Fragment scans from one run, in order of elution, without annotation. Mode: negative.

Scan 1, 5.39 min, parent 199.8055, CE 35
- dominant (>33%): 162.8389, 164.8358, 199.8046
- minor (<8%): 59.0136, 61.9881, 92.8919, 117.1522

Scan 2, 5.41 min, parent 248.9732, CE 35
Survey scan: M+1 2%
- dominant (>33%): 248.9729
- minor (<8%): 70.9458, 76.9014, 96.0939, 117.9980, 178.1466, 221.2201

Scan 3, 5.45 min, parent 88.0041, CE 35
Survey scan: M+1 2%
- dominant (>33%): 88.0036
- intermediate (8-33%): 86.0510

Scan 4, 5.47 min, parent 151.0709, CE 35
- dominant (>33%): 86.0511, 88.0668, 106.0774, 151.0707
- minor (<8%): 107.0500, 118.8996, 133.0600

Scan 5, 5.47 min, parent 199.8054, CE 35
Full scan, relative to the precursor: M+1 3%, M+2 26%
- dominant (>33%): 162.8389, 164.8358, 199.8047
- minor (<8%): 51.9412, 59.0136, 61.9881, 143.1113, 155.1078

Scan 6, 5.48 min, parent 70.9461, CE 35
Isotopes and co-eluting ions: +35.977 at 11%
- dominant (>33%): 54.1043

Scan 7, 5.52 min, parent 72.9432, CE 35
- dominant (>33%): 51.3241, 53.9771, 55.5813, 56.1102, 58.7592, 64.8270, 67.6743, 70.4555

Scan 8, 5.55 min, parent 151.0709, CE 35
- dominant (>33%): 88.0668, 106.0774, 151.0706
- intermediate (8-33%): 86.0511
- minor (<8%): 107.0501, 118.8996, 133.0600

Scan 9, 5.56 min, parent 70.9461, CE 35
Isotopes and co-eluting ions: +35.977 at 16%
- dominant (>33%): 50.7142, 52.8160, 60.9981, 65.3115

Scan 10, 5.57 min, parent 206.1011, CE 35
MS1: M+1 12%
- dominant (>33%): 92.0584, 96.0326, 188.0907, 206.1009
- intermediate (8-33%): 148.0482
- minor (<8%): 69.0226, 102.9428, 165.0748

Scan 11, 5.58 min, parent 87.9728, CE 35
- dominant (>33%): 86.0511
- intermediate (8-33%): 54.0856

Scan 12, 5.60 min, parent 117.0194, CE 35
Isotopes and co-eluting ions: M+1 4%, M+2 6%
- dominant (>33%): 59.0135

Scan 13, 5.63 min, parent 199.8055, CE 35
- dominant (>33%): 162.8389, 164.8358, 199.8046
- intermediate (8-33%): 59.0137
- minor (<8%): 53.9717, 61.9882, 77.0960, 153.0405, 155.1078, 169.1755, 181.0867, 192.2458

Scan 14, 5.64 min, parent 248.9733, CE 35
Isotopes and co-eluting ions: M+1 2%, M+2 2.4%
- dominant (>33%): 248.9727
- minor (<8%): 59.0135, 70.9458, 99.0143, 109.0498, 111.0083, 120.0005, 122.9092, 171.8893, 204.0353, 209.8651, 217.9002

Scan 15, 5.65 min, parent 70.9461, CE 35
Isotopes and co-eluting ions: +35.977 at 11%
- dominant (>33%): 50.7141, 50.8075, 64.6407, 64.9339, 65.3830

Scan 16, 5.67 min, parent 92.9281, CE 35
- dominant (>33%): 59.0136, 65.0143, 92.9277
- intermediate (8-33%): 64.0064, 65.9983
- minor (<8%): 76.8829

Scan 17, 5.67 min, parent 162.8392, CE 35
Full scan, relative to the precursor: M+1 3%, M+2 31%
- dominant (>33%): 162.8388
- minor (<8%): 91.0187, 109.9418, 118.9922, 119.0499, 134.0470, 135.9447

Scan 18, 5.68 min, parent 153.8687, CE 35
- dominant (>33%): 153.8684
- minor (<8%): 82.0295, 83.0249, 97.0279, 118.8994

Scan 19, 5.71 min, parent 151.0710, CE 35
- dominant (>33%): 86.0511, 88.0668, 106.0774, 151.0707
- intermediate (8-33%): 92.9278
- minor (<8%): 59.0135, 71.0136, 107.0500, 115.0034, 118.8995, 133.0598, 136.0165

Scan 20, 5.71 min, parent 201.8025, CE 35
- dominant (>33%): 164.8354, 201.8013
- intermediate (8-33%): 166.8326
- minor (<8%): 59.0134, 59.9737, 59.9795, 61.9880, 99.9254, 100.0170, 127.8698, 137.0402, 139.1123, 141.9357

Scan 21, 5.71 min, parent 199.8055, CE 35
- dominant (>33%): 162.8388, 164.8357, 199.8046
- minor (<8%): 59.0136, 61.9881

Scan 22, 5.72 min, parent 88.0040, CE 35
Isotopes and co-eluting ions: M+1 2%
- dominant (>33%): 88.0037
- intermediate (8-33%): 86.0512

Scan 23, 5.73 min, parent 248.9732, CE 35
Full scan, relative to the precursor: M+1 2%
- dominant (>33%): 248.9728
- minor (<8%): 59.0136, 95.1284, 95.9591, 122.9338, 210.1718, 219.0436

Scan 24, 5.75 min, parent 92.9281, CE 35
- dominant (>33%): 59.0136, 64.0064, 65.0143, 92.9278
- intermediate (8-33%): 65.9983
- minor (<8%): 57.0610

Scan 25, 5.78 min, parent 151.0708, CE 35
- dominant (>33%): 88.0667, 106.0774, 151.0706
- intermediate (8-33%): 86.0511, 92.9278
- minor (<8%): 59.0135, 71.0136, 81.0343, 107.0500, 109.0406, 115.0033, 118.8996, 123.0562, 133.0600, 136.0162

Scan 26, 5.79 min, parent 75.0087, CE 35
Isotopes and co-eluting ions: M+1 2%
- dominant (>33%): 75.0085
- minor (<8%): 72.9928

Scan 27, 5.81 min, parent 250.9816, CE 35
- dominant (>33%): 68.9955, 112.9854, 178.9834, 196.9940, 214.9139, 232.9248
- intermediate (8-33%): 59.0137, 61.9882, 89.1050, 90.0863, 95.0243, 111.9507, 142.1331, 162.0410

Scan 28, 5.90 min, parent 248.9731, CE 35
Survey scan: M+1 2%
- dominant (>33%): 248.9728
- minor (<8%): 61.9881, 79.9571, 92.9275, 94.9249, 117.0762, 130.0114, 134.9451, 155.0458, 200.9832, 219.0435

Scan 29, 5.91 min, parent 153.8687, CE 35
- dominant (>33%): 153.8684
- intermediate (8-33%): 82.0296
- minor (<8%): 68.0498, 97.0279, 109.9422, 118.8994, 133.0224, 144.9065

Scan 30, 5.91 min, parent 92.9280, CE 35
- dominant (>33%): 59.0135, 64.0064, 65.0142, 92.9277
- intermediate (8-33%): 65.9982

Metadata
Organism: Homo sapiens
Instrument: Thermo Orbitrap Fusion Lumos Tribrid
Run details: clinical group: leukemia; material: pre-infusion CD19 CAR-T cells; method: HILIC negative mode; outcome: Short term responders; sample source: CAR-T cells
Study: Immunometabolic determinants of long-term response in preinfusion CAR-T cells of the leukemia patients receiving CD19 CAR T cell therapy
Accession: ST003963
